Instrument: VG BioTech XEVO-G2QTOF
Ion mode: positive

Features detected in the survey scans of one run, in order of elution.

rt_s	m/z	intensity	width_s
331	423.286	4.2e2	1
331	451.257	4.2e2	1
331	1186.421	4.1e2	1
332	1201.979	1.0e3	1
332	1124.487	5.0e2	2
332	593.307	4.2e2	1
332	1088.482	4.1e2	1
332	1192.938	9.4e2	0
332	1049.467	5.3e2	1
332	1161.506	5.2e2	1
332	1162.987	4.2e2	3
332	124.085	7.3e2	4
332	1067.493	6.0e2	1
332	451.241	5.4e2	1
332	1162.968	5.2e2	1
332	505.287	4.8e2	1
332	151.076	7.1e2	1
332	1023.540	5.6e2	1
332	1493.065	5.1e2	3
332	1105.527	5.0e2	2
332	1087.521	4.7e2	2
332	432.227	4.4e2	2
332	1206.454	4.1e2	2
332	107.085	7.9e2	6
332	1005.522	5.9e2	4
332	1067.469	1.2e3	2
332	151.075	8.2e2	4
332	618.266	6.8e2	1
332	281.151	6.3e2	2
332	1462.594	5.8e2	3
332	1143.470	5.3e2	1
332	1041.561	4.3e2	1
332	1153.979	4.1e2	1
332	586.221	1.1e3	3
332	1161.996	8.6e2	2
332	1454.092	6.0e2	1
332	450.237	1.1e3	4
333	1193.454	1.2e3	2
333	505.271	1.1e3	3
333	1192.453	1.0e3	1
333	126.099	8.6e2	4
333	1462.568	5.6e2	1
333	1462.092	5.3e2	3
333	861.369	4.1e2	4
333	487.260	1.1e3	4
333	1167.445	1.1e3	2
333	1201.928	7.6e2	1
333	1161.474	6.8e2	1
333	1152.473	6.6e2	1
333	1161.962	5.6e2	1
333	1023.522	4.4e2	2
333	628.286	4.4e2	3
333	549.206	4.8e2	1
333	171.091	8.8e2	2
333	592.293	5.0e2	1
333	639.183	4.6e2	1
333	1067.433	4.3e2	1
333	1167.464	5.2e2	2
333	1185.437	6.7e2	1
333	1152.490	5.1e2	1
333	1153.969	4.8e2	1
333	1087.456	4.1e2	1
333	1161.984	6.4e2	2
333	1167.425	6.0e2	1
333	1183.956	4.1e2	2
333	1205.469	1.1e3	2
333	1087.479	8.9e2	4
333	1041.547	5.5e2	1
333	524.261	5.1e2	1
333	1192.934	5.0e2	1
333	1068.456	4.6e2	1
334	151.077	5.5e2	3
334	567.206	4.5e2	2
334	1166.408	8.1e2	1
334	1087.517	5.2e2	1
334	1067.488	4.8e2	1
334	739.343	4.2e2	2
334	1123.519	1.1e3	1
334	1105.473	5.7e2	2
334	1104.525	6.4e2	1
334	574.273	5.4e2	1
334	451.242	4.9e2	1
334	639.203	5.2e2	1
334	567.223	4.1e2	1
334	586.239	5.0e2	1
334	1167.446	6.0e2	1
335	1152.448	4.2e2	1
335	468.238	6.8e2	2
335	171.094	5.9e2	0
335	1185.449	5.4e2	1
335	1105.494	4.6e2	0
335	639.189	6.9e2	3
335	524.263	5.8e2	2
335	567.215	5.2e2	1
335	468.247	9.2e2	2
335	1104.504	6.2e2	1
335	171.089	5.2e2	1
335	586.221	4.3e2	2
335	431.217	6.2e2	1
335	639.170	4.8e2	2
335	618.271	4.3e2	1
335	1166.455	4.2e2	1
335	151.074	6.1e2	2
335	1085.511	5.1e2	1
335	567.221	4.1e2	3
336	618.258	6.6e2	5
336	126.097	5.6e2	1
336	487.266	5.3e2	1
336	468.255	4.6e2	2
336	451.242	4.5e2	2
336	171.092	4.3e2	1
336	1103.502	7.7e2	1
336	397.124	7.3e2	1
336	1122.524	5.8e2	1
336	566.226	5.3e2	2
336	547.184	5.0e2	1
336	1103.469	4.3e2	1
336	1183.440	5.3e2	1
337	639.183	5.8e2	1
337	566.201	4.3e2	2
337	551.236	5.9e2	0
337	1202.505	4.1e2	1
337	483.312	6.5e2	1
337	575.286	5.3e2	2
337	596.228	5.3e2	1
338	565.202	9.2e2	1
338	486.268	4.5e2	1
338	596.246	1.2e3	3
338	594.243	7.1e2	2
338	1071.498	5.4e2	3
338	575.277	4.6e2	2
338	424.288	4.5e2	1
338	406.281	4.3e2	1
338	574.284	1.1e3	3
338	405.290	6.9e2	1
338	485.238	4.7e2	1
339	441.302	1.0e3	2
339	453.264	7.1e2	3
339	534.224	4.6e2	1
339	425.308	5.9e2	0
339	574.296	8.0e2	1
339	534.217	4.3e2	1
339	111.020	9.8e2	5
339	483.312	1.2e3	2
339	435.249	5.4e2	1
339	424.292	5.7e2	1
339	565.203	4.0e2	1
339	391.123	9.1e2	2
339	158.961	8.7e2	7
339	576.303	6.7e2	1
340	535.240	6.4e2	1
340	408.291	4.1e2	2
340	205.070	1.1e3	3
340	169.049	5.4e2	2
340	1236.582	7.0e2	2
340	1073.515	5.3e2	1
340	409.134	5.7e2	3
340	503.274	4.4e2	1
340	595.304	4.2e2	1
340	187.059	1.1e3	1
340	535.231	7.8e2	1
340	406.204	6.6e2	3
340	112.017	4.8e2	2
341	127.038	6.2e2	4
341	571.174	4.8e2	1
341	406.196	4.7e2	2
341	703.341	4.2e2	2
341	595.317	5.6e2	2
341	170.084	4.8e2	1
341	109.030	4.3e2	1
341	1235.564	9.9e2	2
341	365.142	5.7e2	3
341	576.291	6.1e2	1
341	426.312	4.8e2	3
341	525.272	7.5e2	4
341	1073.523	6.8e2	2
341	551.231	5.6e2	3
341	443.299	6.9e2	1
342	405.284	5.9e2	1
342	594.300	5.4e2	1
342	1235.594	5.2e2	3
342	449.227	4.6e2	1
342	381.142	4.4e2	1
342	535.239	9.4e2	1
342	583.221	7.4e2	1
342	158.958	5.8e2	1
342	524.261	5.7e2	2
342	703.330	5.5e2	2
342	989.519	4.9e2	1
342	452.261	4.6e2	1
342	486.242	4.7e2	1
342	299.167	4.1e2	4
342	299.162	5.0e2	1
342	467.239	4.3e2	1
342	1170.436	9.4e2	1
342	425.300	8.9e2	1
342	548.313	4.8e2	0
342	1006.522	9.5e2	2
342	525.264	9.0e2	1
342	602.266	4.8e2	1
